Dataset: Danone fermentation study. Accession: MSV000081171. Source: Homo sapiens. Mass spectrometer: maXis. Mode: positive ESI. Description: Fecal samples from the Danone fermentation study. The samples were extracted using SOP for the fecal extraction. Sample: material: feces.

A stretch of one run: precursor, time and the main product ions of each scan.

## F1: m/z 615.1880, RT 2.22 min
Ion m/z: 337.105, 338.108, 301.077
abundance: 1.00, 0.25, 0.11

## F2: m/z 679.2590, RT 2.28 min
Ion m/z: 365.136, 337.104, 366.141, 338.107, 367.150
abundance: 1.00, 0.51, 0.18, 0.12, 0.08

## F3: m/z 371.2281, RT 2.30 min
Ion m/z: 133.085, 371.223, 89.059, 177.110, 268.076, 107.072, 165.075, 323.126, 221.137, 361.018, 144.084, 247.025, 158.061, 208.042
abundance: 1.00, 0.64, 0.48, 0.35, 0.17, 0.09, 0.09, 0.09, 0.08, 0.08, 0.07, 0.07, 0.06, 0.06

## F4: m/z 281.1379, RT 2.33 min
Ion m/z: 281.135, 265.144, 253.096, 178.950, 279.114, 262.156, 268.050, 133.067, 159.094, 276.897, 151.109, 233.093, 251.126, 279.141
abundance: 1.00, 0.18, 0.07, 0.07, 0.07, 0.06, 0.06, 0.05, 0.05, 0.05, 0.05, 0.05, 0.05, 0.05

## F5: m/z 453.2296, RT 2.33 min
Ion m/z: 453.232, 435.221, 253.152, 253.064, 304.166, 146.059, 364.975, 138.058, 252.971, 370.866, 412.499, 451.212, 237.049, 344.189
abundance: 1.00, 0.27, 0.14, 0.09, 0.09, 0.08, 0.08, 0.08, 0.08, 0.07, 0.07, 0.07, 0.07, 0.07

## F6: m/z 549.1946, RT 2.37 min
Ion m/z: 549.193, 337.105, 338.102, 189.050, 233.079, 234.085, 249.095, 133.975, 307.112, 292.126, 179.986, 224.110, 316.080, 428.372
abundance: 1.00, 0.82, 0.15, 0.13, 0.11, 0.09, 0.08, 0.07, 0.07, 0.07, 0.07, 0.07, 0.06, 0.06

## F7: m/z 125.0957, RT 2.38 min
Ion m/z: 125.098, 107.088, 83.050, 102.968, 83.081, 84.961
abundance: 1.00, 0.44, 0.29, 0.12, 0.10, 0.08

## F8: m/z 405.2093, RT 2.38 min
Ion m/z: 405.209, 105.034, 347.166, 403.151, 207.108, 373.060, 179.013, 222.082, 211.097, 241.055, 392.782, 202.067, 283.098, 387.161
abundance: 1.00, 0.26, 0.19, 0.12, 0.11, 0.11, 0.11, 0.11, 0.11, 0.10, 0.10, 0.09, 0.09, 0.09

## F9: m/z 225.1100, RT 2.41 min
Ion m/z: 225.112, 83.048, 207.140, 143.105, 147.152, 185.087, 197.012, 203.075, 121.029, 127.110, 113.965, 133.105, 165.117, 105.028
abundance: 1.00, 0.11, 0.11, 0.08, 0.06, 0.05, 0.05, 0.05, 0.05, 0.05, 0.05, 0.05, 0.05, 0.04

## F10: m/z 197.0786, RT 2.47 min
Ion m/z: 197.080, 112.989, 135.076, 155.049, 109.099, 171.065, 137.095, 179.055, 151.040, 153.090, 160.125, 190.963, 154.966, 178.130
abundance: 1.00, 0.09, 0.08, 0.08, 0.08, 0.08, 0.08, 0.08, 0.07, 0.06, 0.06, 0.06, 0.05, 0.05

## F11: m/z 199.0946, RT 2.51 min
Ion m/z: 199.095, 164.005, 126.043, 177.979, 108.049, 181.118, 175.033, 136.075, 124.048, 97.066, 150.970, 157.986, 85.066, 130.963
abundance: 1.00, 0.16, 0.14, 0.11, 0.11, 0.11, 0.10, 0.10, 0.09, 0.09, 0.08, 0.08, 0.08, 0.07

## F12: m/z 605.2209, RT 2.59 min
Ion m/z: 605.225, 365.139, 337.109, 265.148, 285.024, 548.111, 205.100, 297.146, 249.117, 252.062, 280.112, 329.088, 402.176, 334.100
abundance: 1.00, 0.36, 0.23, 0.15, 0.09, 0.08, 0.08, 0.08, 0.07, 0.07, 0.06, 0.06, 0.06, 0.06

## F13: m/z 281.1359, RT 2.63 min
Ion m/z: 281.139, 139.034, 160.937, 237.080, 192.087, 90.984, 237.108, 251.132, 153.115, 196.066, 203.062, 148.984, 182.094, 227.034
abundance: 1.00, 0.16, 0.11, 0.11, 0.09, 0.08, 0.08, 0.08, 0.07, 0.07, 0.06, 0.06, 0.06, 0.06

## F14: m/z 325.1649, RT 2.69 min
Ion m/z: 325.161, 263.162, 307.149, 126.090, 323.142, 323.192, 215.026, 200.094, 164.071, 308.156, 137.076, 201.046, 305.148, 83.090
abundance: 1.00, 0.87, 0.52, 0.39, 0.20, 0.19, 0.15, 0.14, 0.12, 0.11, 0.10, 0.09, 0.09, 0.09

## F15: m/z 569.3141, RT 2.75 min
Ion m/z: 569.318, 249.112, 337.107, 338.112, 267.154, 259.091, 281.135, 305.070, 146.084, 365.136, 566.231, 267.122, 567.210, 366.150
abundance: 1.00, 0.19, 0.07, 0.07, 0.07, 0.05, 0.05, 0.05, 0.04, 0.04, 0.04, 0.04, 0.04, 0.04

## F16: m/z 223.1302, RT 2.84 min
Ion m/z: 223.132, 200.073, 105.033, 160.073, 200.042, 179.023, 136.105, 136.072, 106.037, 148.084, 117.984, 121.102, 131.085, 183.088
abundance: 1.00, 0.07, 0.07, 0.05, 0.05, 0.05, 0.04, 0.04, 0.04, 0.04, 0.04, 0.04, 0.04, 0.04

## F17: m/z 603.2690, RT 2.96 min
Ion m/z: 415.164, 263.080, 245.069, 416.167, 227.059, 433.171
abundance: 1.00, 0.44, 0.33, 0.19, 0.15, 0.06

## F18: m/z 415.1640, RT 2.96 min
Ion m/z: 415.165, 263.080, 245.072, 227.061, 264.088, 246.076, 189.042, 228.069, 171.035, 413.258, 281.096, 207.053, 209.048, 413.217
abundance: 1.00, 0.89, 0.79, 0.23, 0.12, 0.09, 0.08, 0.08, 0.08, 0.07, 0.06, 0.05, 0.05, 0.05

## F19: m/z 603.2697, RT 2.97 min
Ion m/z: 415.164, 263.079, 245.071, 416.164, 337.104, 227.060, 365.131, 416.194, 323.175, 263.127, 253.085, 307.143, 265.081, 351.179
abundance: 1.00, 0.36, 0.27, 0.17, 0.15, 0.12, 0.10, 0.09, 0.07, 0.07, 0.06, 0.06, 0.06, 0.06

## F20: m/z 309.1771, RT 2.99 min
Ion m/z: 307.152, 291.175, 126.094, 161.099, 138.095, 249.152, 149.065, 152.057, 215.102, 307.077, 165.094, 220.130, 143.073, 165.126
abundance: 1.00, 0.15, 0.12, 0.09, 0.07, 0.07, 0.07, 0.06, 0.06, 0.06, 0.06, 0.06, 0.06, 0.05

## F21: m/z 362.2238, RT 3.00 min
Ion m/z: 89.061, 133.087, 177.114, 163.076, 155.100, 80.056, 146.093, 178.078, 168.105, 102.068, 221.149, 181.081, 86.108, 331.217
abundance: 1.00, 0.84, 0.73, 0.68, 0.27, 0.22, 0.20, 0.17, 0.17, 0.14, 0.13, 0.12, 0.12, 0.12

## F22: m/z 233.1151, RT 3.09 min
Ion m/z: 233.118, 197.013, 105.035, 161.133, 213.084, 190.967, 220.916, 195.034, 157.099, 184.071, 189.159, 218.071, 119.080, 184.955
abundance: 1.00, 0.23, 0.18, 0.15, 0.10, 0.10, 0.09, 0.08, 0.08, 0.08, 0.08, 0.08, 0.08, 0.08

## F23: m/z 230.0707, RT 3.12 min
Ion m/z: 230.071, 105.034, 215.023, 197.013, 149.059, 179.001, 150.063, 106.037, 160.992, 163.026, 181.040, 225.065, 207.053, 198.017
abundance: 1.00, 0.58, 0.37, 0.20, 0.15, 0.12, 0.08, 0.07, 0.07, 0.06, 0.06, 0.06, 0.05, 0.04

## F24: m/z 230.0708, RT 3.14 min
Ion m/z: 230.071, 105.034, 215.024, 197.013, 149.060, 179.002, 150.064, 106.036, 225.065, 181.038, 160.992, 163.029, 207.054, 145.017
abundance: 1.00, 0.47, 0.28, 0.19, 0.13, 0.13, 0.07, 0.06, 0.06, 0.05, 0.05, 0.04, 0.04, 0.03

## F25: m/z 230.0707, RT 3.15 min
Ion m/z: 230.071, 105.034, 215.023, 150.063, 197.010, 149.061, 179.001, 163.029, 207.057, 160.992, 225.068, 181.039, 95.049, 212.095
abundance: 1.00, 0.66, 0.29, 0.16, 0.15, 0.14, 0.14, 0.12, 0.07, 0.06, 0.06, 0.05, 0.04, 0.04

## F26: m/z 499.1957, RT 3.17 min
Ion m/z: 499.197, 151.040, 185.081, 289.142, 169.049, 313.088, 460.129, 153.054, 291.163, 267.062, 233.076, 287.122, 447.297, 305.029
abundance: 1.00, 0.68, 0.31, 0.26, 0.20, 0.16, 0.12, 0.11, 0.09, 0.09, 0.08, 0.08, 0.07, 0.06

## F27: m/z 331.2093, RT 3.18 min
Ion m/z: 331.211, 149.060, 329.195, 193.127, 329.146, 105.032, 150.062, 247.082, 203.114, 228.970, 181.050, 195.064, 315.129, 314.276
abundance: 1.00, 0.50, 0.10, 0.06, 0.04, 0.03, 0.03, 0.03, 0.03, 0.03, 0.03, 0.02, 0.02, 0.02

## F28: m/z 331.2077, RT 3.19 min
Ion m/z: 331.208, 149.060, 329.186, 105.033, 230.075, 161.002, 150.066, 301.114
abundance: 1.00, 0.90, 0.11, 0.07, 0.05, 0.04, 0.04, 0.04

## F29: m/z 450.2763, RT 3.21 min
Ion m/z: 89.059, 133.085, 177.112, 199.122, 155.099, 221.139, 233.079, 124.082, 207.042, 113.058, 447.743, 306.112, 137.030, 131.074
abundance: 1.00, 0.94, 0.63, 0.39, 0.33, 0.24, 0.19, 0.17, 0.15, 0.14, 0.14, 0.14, 0.12, 0.12

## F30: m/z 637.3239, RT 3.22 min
Ion m/z: 344.173, 637.327, 343.165, 469.259, 345.170, 323.178, 335.191, 512.229, 337.113, 285.164, 160.994, 315.113, 271.139, 309.167
abundance: 1.00, 0.96, 0.50, 0.17, 0.16, 0.16, 0.15, 0.15, 0.14, 0.13, 0.10, 0.10, 0.10, 0.10

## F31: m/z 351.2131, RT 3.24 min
Ion m/z: 351.214, 235.095, 324.032, 349.163, 349.195, 182.074, 267.094, 179.142, 297.169, 219.025, 218.114, 244.087, 263.151, 109.064
abundance: 1.00, 0.10, 0.10, 0.10, 0.08, 0.06, 0.06, 0.05, 0.05, 0.05, 0.05, 0.05, 0.05, 0.05

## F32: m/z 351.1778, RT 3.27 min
Ion m/z: 351.182, 235.095, 277.106, 349.159, 236.094, 293.167, 192.164, 191.059, 215.025, 123.119, 335.188, 307.143, 225.154, 293.135
abundance: 1.00, 0.84, 0.24, 0.15, 0.12, 0.11, 0.10, 0.10, 0.08, 0.07, 0.07, 0.07, 0.07, 0.07

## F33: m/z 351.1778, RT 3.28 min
Ion m/z: 235.095, 209.069, 293.138, 307.143, 349.165, 295.230, 249.115, 333.303, 334.241, 333.246, 178.993, 277.107, 231.107, 293.179
abundance: 1.00, 0.70, 0.51, 0.49, 0.30, 0.26, 0.20, 0.19, 0.18, 0.18, 0.17, 0.16, 0.14, 0.13

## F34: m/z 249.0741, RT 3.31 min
Ion m/z: 129.053, 249.071, 227.272, 207.038, 229.051, 105.035, 173.066, 187.146, 153.033, 197.018, 83.050, 223.079, 160.968, 159.023
abundance: 1.00, 0.62, 0.13, 0.13, 0.12, 0.10, 0.10, 0.08, 0.08, 0.08, 0.08, 0.08, 0.07, 0.06

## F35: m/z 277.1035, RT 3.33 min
Ion m/z: 277.104, 275.203, 227.231, 83.087, 179.068, 211.070, 139.969, 219.073, 160.160, 185.054, 108.051, 207.028, 248.050, 99.080
abundance: 1.00, 0.09, 0.08, 0.07, 0.06, 0.06, 0.06, 0.06, 0.06, 0.05, 0.05, 0.05, 0.05, 0.05

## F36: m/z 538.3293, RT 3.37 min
Ion m/z: 89.061, 133.085, 177.114, 221.142, 155.099, 337.100, 233.081, 199.124, 265.163, 175.095, 259.085, 102.068, 243.150, 107.070
abundance: 1.00, 0.71, 0.64, 0.41, 0.38, 0.29, 0.23, 0.23, 0.20, 0.20, 0.19, 0.17, 0.17, 0.16

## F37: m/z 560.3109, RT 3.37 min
Ion m/z: 560.308, 188.105, 558.339, 232.132, 557.301, 557.803, 144.076, 133.084, 351.180, 177.114, 407.063, 550.333, 557.262, 365.025
abundance: 1.00, 0.10, 0.09, 0.08, 0.08, 0.06, 0.05, 0.05, 0.04, 0.04, 0.04, 0.04, 0.04, 0.03

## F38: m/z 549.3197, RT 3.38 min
Ion m/z: 337.106, 233.079, 89.059, 338.108, 133.085, 177.115, 166.094, 232.134, 210.117, 221.137, 339.108, 254.143, 134.089, 337.007
abundance: 1.00, 0.24, 0.22, 0.19, 0.15, 0.10, 0.08, 0.07, 0.07, 0.07, 0.06, 0.06, 0.05, 0.04

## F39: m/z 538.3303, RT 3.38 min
Ion m/z: 177.111, 133.086, 89.061, 233.079, 221.137, 507.493, 337.107, 163.080, 177.070, 498.493, 155.101, 199.123, 338.109, 325.127
abundance: 1.00, 0.94, 0.65, 0.46, 0.37, 0.28, 0.28, 0.22, 0.18, 0.17, 0.16, 0.16, 0.16, 0.15

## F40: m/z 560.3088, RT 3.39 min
Ion m/z: 560.311, 337.103, 549.319, 557.295, 133.083, 558.324, 233.076, 126.109, 167.096, 550.319, 285.056, 557.829, 147.098, 243.146
abundance: 1.00, 0.17, 0.13, 0.12, 0.09, 0.09, 0.08, 0.07, 0.07, 0.07, 0.06, 0.06, 0.06, 0.05

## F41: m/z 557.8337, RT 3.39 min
Ion m/z: 557.827, 538.790, 133.081, 311.153, 179.002, 555.230, 89.061, 234.080, 214.010, 549.299, 380.086, 296.189, 477.170, 79.054
abundance: 1.00, 0.66, 0.64, 0.61, 0.55, 0.54, 0.52, 0.52, 0.49, 0.47, 0.46, 0.45, 0.43, 0.42

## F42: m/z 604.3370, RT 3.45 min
Ion m/z: 604.337, 289.107, 337.108, 601.864, 133.084, 601.326, 593.354, 89.059, 593.860, 602.327, 166.094, 290.111, 294.051, 350.107
abundance: 1.00, 0.35, 0.24, 0.17, 0.15, 0.14, 0.12, 0.08, 0.08, 0.08, 0.07, 0.07, 0.07, 0.06

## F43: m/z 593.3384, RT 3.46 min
Ion m/z: 593.336, 307.169, 283.164, 345.178, 337.101, 344.171, 468.259, 469.256, 107.048, 470.266, 166.089, 346.181, 133.062, 189.129
abundance: 1.00, 0.45, 0.36, 0.29, 0.27, 0.26, 0.24, 0.22, 0.21, 0.21, 0.18, 0.18, 0.18, 0.17

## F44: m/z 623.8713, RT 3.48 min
Ion m/z: 593.337, 468.247, 623.869, 622.033, 615.358, 89.059, 337.101, 351.224, 343.162, 133.084, 301.154, 366.140, 594.335, 180.102
abundance: 1.00, 0.86, 0.76, 0.75, 0.53, 0.44, 0.27, 0.26, 0.25, 0.23, 0.22, 0.22, 0.22, 0.18

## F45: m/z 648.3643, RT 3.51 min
Ion m/z: 337.107, 648.366, 338.104, 645.882, 337.052, 133.085, 89.059, 315.121
abundance: 1.00, 0.39, 0.19, 0.10, 0.06, 0.05, 0.05, 0.05

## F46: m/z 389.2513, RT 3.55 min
Ion m/z: 389.252, 337.110, 369.131, 338.120, 319.100, 167.075, 247.079, 265.087, 307.091, 357.134, 305.093, 175.075, 231.056, 387.149
abundance: 1.00, 0.09, 0.09, 0.05, 0.04, 0.04, 0.04, 0.04, 0.03, 0.03, 0.03, 0.03, 0.03, 0.03

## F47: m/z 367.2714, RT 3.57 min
Ion m/z: 365.136, 117.091, 175.131, 365.184, 365.067, 255.085, 342.077
abundance: 1.00, 0.25, 0.11, 0.09, 0.05, 0.04, 0.04

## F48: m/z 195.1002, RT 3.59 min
Ion m/z: 195.098, 135.045, 89.060, 173.031, 107.083, 134.922, 115.034, 105.033, 120.080, 136.049, 123.039, 172.071, 103.955, 170.962
abundance: 1.00, 0.13, 0.08, 0.08, 0.08, 0.08, 0.07, 0.07, 0.07, 0.06, 0.06, 0.06, 0.06, 0.06

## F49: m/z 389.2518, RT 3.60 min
Ion m/z: 389.253, 217.081, 235.098, 195.143, 185.085, 387.230, 217.044, 333.181, 247.087, 312.157, 354.028, 86.064, 144.081, 229.084
abundance: 1.00, 0.18, 0.09, 0.05, 0.05, 0.04, 0.04, 0.04, 0.04, 0.04, 0.04, 0.04, 0.04, 0.04

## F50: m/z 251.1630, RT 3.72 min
Ion m/z: 251.164, 235.162, 105.069, 243.067, 117.092, 109.068, 233.156, 216.099, 249.123, 172.959, 217.195, 236.131, 170.917, 205.155
abundance: 1.00, 0.14, 0.11, 0.10, 0.10, 0.09, 0.09, 0.09, 0.09, 0.08, 0.08, 0.08, 0.08, 0.07

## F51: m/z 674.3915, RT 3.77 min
Ion m/z: 674.392, 365.135, 424.222, 337.103, 550.317, 359.130, 549.307, 423.218, 425.233, 363.182, 323.174, 367.207, 163.077, 633.296
abundance: 1.00, 0.20, 0.15, 0.13, 0.10, 0.09, 0.07, 0.07, 0.07, 0.06, 0.06, 0.06, 0.06, 0.06

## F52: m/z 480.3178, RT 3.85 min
Ion m/z: 382.346, 383.349, 135.119, 480.317, 121.063, 155.099, 399.353, 333.161, 425.278, 320.165, 463.249, 477.250, 478.307, 265.138
abundance: 1.00, 0.22, 0.18, 0.17, 0.14, 0.14, 0.14, 0.13, 0.13, 0.12, 0.12, 0.12, 0.12, 0.12

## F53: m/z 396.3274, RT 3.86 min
Ion m/z: 396.325, 149.061, 333.138, 163.110, 259.223, 135.083, 327.188, 379.270, 377.212, 273.074, 394.230, 226.107, 288.074, 231.167
abundance: 1.00, 0.15, 0.11, 0.10, 0.10, 0.09, 0.09, 0.09, 0.09, 0.08, 0.08, 0.08, 0.07, 0.07

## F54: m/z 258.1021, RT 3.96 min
Ion m/z: 258.102, 215.023, 197.013, 179.003, 164.079, 105.033, 197.082, 206.089, 163.076, 209.067, 117.091, 160.993, 216.026, 191.059
abundance: 1.00, 0.60, 0.32, 0.25, 0.24, 0.21, 0.19, 0.17, 0.15, 0.11, 0.09, 0.09, 0.06, 0.05

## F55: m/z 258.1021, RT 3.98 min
Ion m/z: 258.102, 215.024, 197.012, 197.087, 163.077, 206.090, 164.080, 105.034, 179.002, 160.993, 209.068, 198.017, 117.089, 233.033
abundance: 1.00, 0.59, 0.35, 0.27, 0.23, 0.19, 0.19, 0.19, 0.17, 0.11, 0.10, 0.07, 0.06, 0.06

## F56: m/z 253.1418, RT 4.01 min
Ion m/z: 253.139, 163.074, 105.033, 215.024, 197.012, 154.063, 164.076, 223.079, 199.158, 239.123, 139.026, 237.109, 157.055, 221.067
abundance: 1.00, 0.34, 0.18, 0.12, 0.12, 0.11, 0.08, 0.08, 0.07, 0.07, 0.06, 0.06, 0.05, 0.05

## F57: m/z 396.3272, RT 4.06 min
Ion m/z: 396.327, 164.146, 162.131, 197.134, 150.127, 152.143, 166.162, 209.118, 195.134, 379.237, 81.069, 123.117, 244.927, 218.189
abundance: 1.00, 0.02, 0.01, 0.01, 0.01, 0.01, 0.01, 0.01, 0.01, 0.01, 0.01, 0.01, 0.01, 0.01

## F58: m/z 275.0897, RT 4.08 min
Ion m/z: 275.092, 157.083, 264.150, 233.121, 247.154, 247.081, 254.051, 105.033, 173.129, 205.068, 266.954, 248.892, 89.061, 127.114
abundance: 1.00, 0.10, 0.09, 0.09, 0.08, 0.08, 0.07, 0.07, 0.07, 0.07, 0.06, 0.06, 0.06, 0.06

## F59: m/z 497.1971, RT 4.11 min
Ion m/z: 261.110, 259.095, 497.199, 437.184, 262.113, 260.098, 99.081, 117.072, 378.161, 476.307, 362.244, 178.861, 436.311, 494.284
abundance: 1.00, 0.96, 0.55, 0.15, 0.13, 0.12, 0.07, 0.05, 0.05, 0.05, 0.05, 0.05, 0.05, 0.05

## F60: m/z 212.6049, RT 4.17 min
Ion m/z: 149.059, 105.033, 125.100, 137.099, 89.056, 166.131, 133.051, 141.018, 211.102, 150.059, 195.117, 121.062, 143.993, 150.139
abundance: 1.00, 0.23, 0.10, 0.10, 0.09, 0.09, 0.09, 0.08, 0.08, 0.08, 0.08, 0.07, 0.07, 0.07

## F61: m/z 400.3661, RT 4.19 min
Ion m/z: 398.342
abundance: 1.00

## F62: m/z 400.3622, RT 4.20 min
Ion m/z: 400.358, 398.341, 398.294
abundance: 1.00, 0.72, 0.04

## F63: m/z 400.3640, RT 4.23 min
Ion m/z: 398.342
abundance: 1.00

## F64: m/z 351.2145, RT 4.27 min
Ion m/z: 351.212, 349.196, 296.165, 344.153, 143.086, 198.019, 231.093, 137.015, 251.053, 280.143, 215.023, 178.987, 179.041, 261.042
abundance: 1.00, 0.19, 0.10, 0.08, 0.06, 0.06, 0.06, 0.06, 0.06, 0.06, 0.06, 0.05, 0.05, 0.05

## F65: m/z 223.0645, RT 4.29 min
Ion m/z: 223.063, 207.030, 118.082, 202.107, 149.129, 203.107, 178.967, 182.093, 190.998, 200.004, 163.021, 209.004, 147.118
abundance: 1.00, 0.39, 0.26, 0.26, 0.22, 0.21, 0.16, 0.16, 0.15, 0.15, 0.14, 0.14, 0.10

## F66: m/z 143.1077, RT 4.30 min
Ion m/z: 143.107, 87.047, 125.089, 97.100, 97.966, 124.041, 85.059, 101.073, 126.101, 114.962, 128.038, 99.024, 82.072
abundance: 1.00, 0.10, 0.07, 0.06, 0.05, 0.04, 0.04, 0.04, 0.04, 0.03, 0.03, 0.03, 0.02

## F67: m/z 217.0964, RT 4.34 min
Ion m/z: 194.090, 172.953, 204.063, 190.966, 129.050, 207.060, 197.012, 199.058, 136.930, 175.945, 213.011, 215.022, 105.033
abundance: 1.00, 0.84, 0.75, 0.72, 0.57, 0.46, 0.44, 0.41, 0.39, 0.36, 0.36, 0.31, 0.29

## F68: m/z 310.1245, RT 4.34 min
Ion m/z: 166.957, 100.022, 116.015, 310.123, 118.032, 223.021, 184.969, 254.063, 279.084, 168.958, 293.214, 84.045, 197.997, 120.027
abundance: 1.00, 0.51, 0.32, 0.27, 0.22, 0.18, 0.18, 0.16, 0.11, 0.06, 0.06, 0.05, 0.05, 0.05

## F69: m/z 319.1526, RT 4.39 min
Ion m/z: 319.156, 296.178, 145.089, 273.222, 160.062, 247.027, 284.041, 197.109, 285.069, 288.131, 144.090, 202.089, 306.184, 150.136
abundance: 1.00, 0.16, 0.11, 0.10, 0.10, 0.10, 0.10, 0.09, 0.09, 0.09, 0.09, 0.09, 0.09, 0.08

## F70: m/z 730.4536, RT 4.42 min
Ion m/z: 730.458, 480.282, 605.370, 481.293, 606.373, 337.113, 343.168, 479.279, 633.711, 693.365, 391.237, 658.867, 504.289, 314.195
abundance: 1.00, 0.20, 0.16, 0.07, 0.06, 0.06, 0.05, 0.04, 0.04, 0.04, 0.04, 0.04, 0.03, 0.03

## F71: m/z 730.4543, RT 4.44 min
Ion m/z: 730.455, 605.377, 313.187, 480.291, 343.163, 489.316, 728.398, 469.143, 481.288, 347.237, 481.330, 483.225, 497.236, 672.052
abundance: 1.00, 0.24, 0.19, 0.15, 0.11, 0.09, 0.09, 0.08, 0.08, 0.08, 0.08, 0.07, 0.07, 0.07

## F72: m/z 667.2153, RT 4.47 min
Ion m/z: 353.100, 337.105, 354.106, 338.108
abundance: 1.00, 0.54, 0.20, 0.08

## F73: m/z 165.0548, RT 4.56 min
Ion m/z: 165.057, 124.086, 137.009, 121.022, 129.062, 138.122, 141.070, 117.041, 144.092, 109.051, 133.064, 84.951, 97.990, 143.035
abundance: 1.00, 0.10, 0.08, 0.08, 0.07, 0.07, 0.07, 0.06, 0.06, 0.05, 0.05, 0.05, 0.05, 0.05

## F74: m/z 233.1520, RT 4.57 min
Ion m/z: 233.154, 137.031, 195.044, 192.888, 215.024, 135.109, 154.016, 178.999, 119.002, 199.134, 209.031, 216.032, 227.021
abundance: 1.00, 0.35, 0.24, 0.20, 0.20, 0.18, 0.18, 0.17, 0.17, 0.17, 0.17, 0.15, 0.13

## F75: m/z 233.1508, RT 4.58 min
Ion m/z: 233.151, 229.108, 163.028, 224.126, 110.982, 83.050, 169.948, 217.079, 172.955, 161.964, 220.055
abundance: 1.00, 0.11, 0.09, 0.09, 0.08, 0.07, 0.07, 0.07, 0.06, 0.05, 0.04

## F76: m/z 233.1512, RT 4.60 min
Ion m/z: 233.151, 223.086, 215.121, 163.070, 172.951, 185.047, 211.030, 105.033, 164.110, 205.027, 197.189, 187.927, 93.070, 209.031
abundance: 1.00, 0.14, 0.09, 0.07, 0.07, 0.07, 0.07, 0.07, 0.07, 0.07, 0.06, 0.05, 0.05, 0.05

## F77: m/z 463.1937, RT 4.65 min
Ion m/z: 463.193, 347.107, 149.059, 461.286, 99.043, 445.290, 461.201, 461.246, 150.067, 133.087, 272.116, 289.221, 338.961, 117.090
abundance: 1.00, 0.08, 0.06, 0.05, 0.04, 0.04, 0.04, 0.03, 0.03, 0.03, 0.03, 0.03, 0.03, 0.03

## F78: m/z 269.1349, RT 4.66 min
Ion m/z: 269.138, 151.153, 113.101, 123.117, 188.105, 251.197, 258.113, 109.063, 211.147, 251.137, 82.991, 125.134, 245.071, 259.144
abundance: 1.00, 0.09, 0.08, 0.08, 0.08, 0.08, 0.08, 0.08, 0.07, 0.07, 0.07, 0.07, 0.07, 0.07

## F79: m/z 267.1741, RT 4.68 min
Ion m/z: 155.048, 211.104, 82.990, 137.037, 156.051, 265.149, 162.063, 206.215, 258.127, 181.119, 210.064, 245.139, 138.926, 197.010
abundance: 1.00, 0.54, 0.34, 0.28, 0.24, 0.20, 0.17, 0.16, 0.13, 0.13, 0.13, 0.12, 0.11, 0.11

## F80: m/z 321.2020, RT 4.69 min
Ion m/z: 321.204, 319.192, 145.064, 302.238, 290.049, 137.131, 83.087, 147.118, 262.065, 319.130, 219.047, 219.117, 177.097, 265.223
abundance: 1.00, 0.13, 0.10, 0.09, 0.09, 0.08, 0.08, 0.08, 0.08, 0.08, 0.08, 0.08, 0.08, 0.07

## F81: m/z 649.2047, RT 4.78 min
Ion m/z: 337.105, 335.090, 338.112, 336.094, 594.199
abundance: 1.00, 0.23, 0.16, 0.06, 0.04

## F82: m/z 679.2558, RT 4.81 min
Ion m/z: 365.136, 337.103, 338.103, 366.139, 367.137, 339.207, 441.671
abundance: 1.00, 0.44, 0.12, 0.10, 0.08, 0.05, 0.04

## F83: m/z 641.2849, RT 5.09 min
Ion m/z: 641.285, 453.180, 263.081, 227.128, 245.068, 337.107, 471.188, 442.316, 328.091, 220.973, 231.014, 366.130, 382.080, 171.112
abundance: 1.00, 0.14, 0.14, 0.13, 0.12, 0.12, 0.10, 0.08, 0.08, 0.07, 0.07, 0.07, 0.07, 0.07

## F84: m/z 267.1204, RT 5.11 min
Ion m/z: 267.122, 211.059, 168.085, 239.146, 143.003, 163.152, 81.070, 121.097, 249.186, 107.084, 83.078, 225.218, 95.084, 149.093
abundance: 1.00, 0.12, 0.09, 0.09, 0.09, 0.09, 0.09, 0.09, 0.09, 0.08, 0.08, 0.08, 0.08, 0.07

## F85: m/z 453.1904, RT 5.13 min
Ion m/z: 453.188, 123.116, 451.056, 398.243, 287.944, 108.849, 142.948, 329.942, 161.030, 155.064, 145.099, 367.188, 135.077, 305.955
abundance: 1.00, 0.11, 0.10, 0.07, 0.07, 0.07, 0.07, 0.07, 0.06, 0.06, 0.06, 0.06, 0.05, 0.05

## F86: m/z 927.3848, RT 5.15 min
Ion m/z: 927.382, 923.008, 867.359, 924.010, 868.369, 567.259, 687.315, 507.234, 365.209, 181.101, 321.926, 792.000, 305.182, 366.214
abundance: 1.00, 0.52, 0.20, 0.17, 0.08, 0.06, 0.06, 0.05, 0.05, 0.05, 0.04, 0.04, 0.04, 0.04

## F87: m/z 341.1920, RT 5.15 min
Ion m/z: 341.193, 163.074, 339.108, 105.034, 163.036, 106.042, 231.092, 234.951, 177.062, 131.090, 186.107, 136.915, 229.072, 139.109
abundance: 1.00, 0.41, 0.20, 0.15, 0.08, 0.06, 0.05, 0.05, 0.05, 0.05, 0.04, 0.04, 0.04, 0.04

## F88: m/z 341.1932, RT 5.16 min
Ion m/z: 341.194, 163.075, 339.113, 105.034, 164.078, 253.083, 339.216, 95.088, 147.121, 268.109, 269.131, 339.074, 190.127, 161.127
abundance: 1.00, 0.27, 0.06, 0.06, 0.05, 0.03, 0.03, 0.03, 0.03, 0.03, 0.02, 0.02, 0.02, 0.02

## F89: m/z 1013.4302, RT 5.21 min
Ion m/z: 1013.420, 953.402, 773.335, 181.104, 954.457, 451.255, 489.247, 821.861, 205.101, 381.125, 605.368, 447.231, 333.198, 409.058
abundance: 1.00, 0.20, 0.10, 0.09, 0.08, 0.08, 0.06, 0.06, 0.06, 0.06, 0.06, 0.06, 0.05, 0.05

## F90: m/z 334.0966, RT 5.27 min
Ion m/z: 149.060, 334.096, 150.063, 105.034
abundance: 1.00, 0.16, 0.14, 0.12

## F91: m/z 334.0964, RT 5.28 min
Ion m/z: 149.060, 334.097, 150.063, 105.033
abundance: 1.00, 0.23, 0.12, 0.12
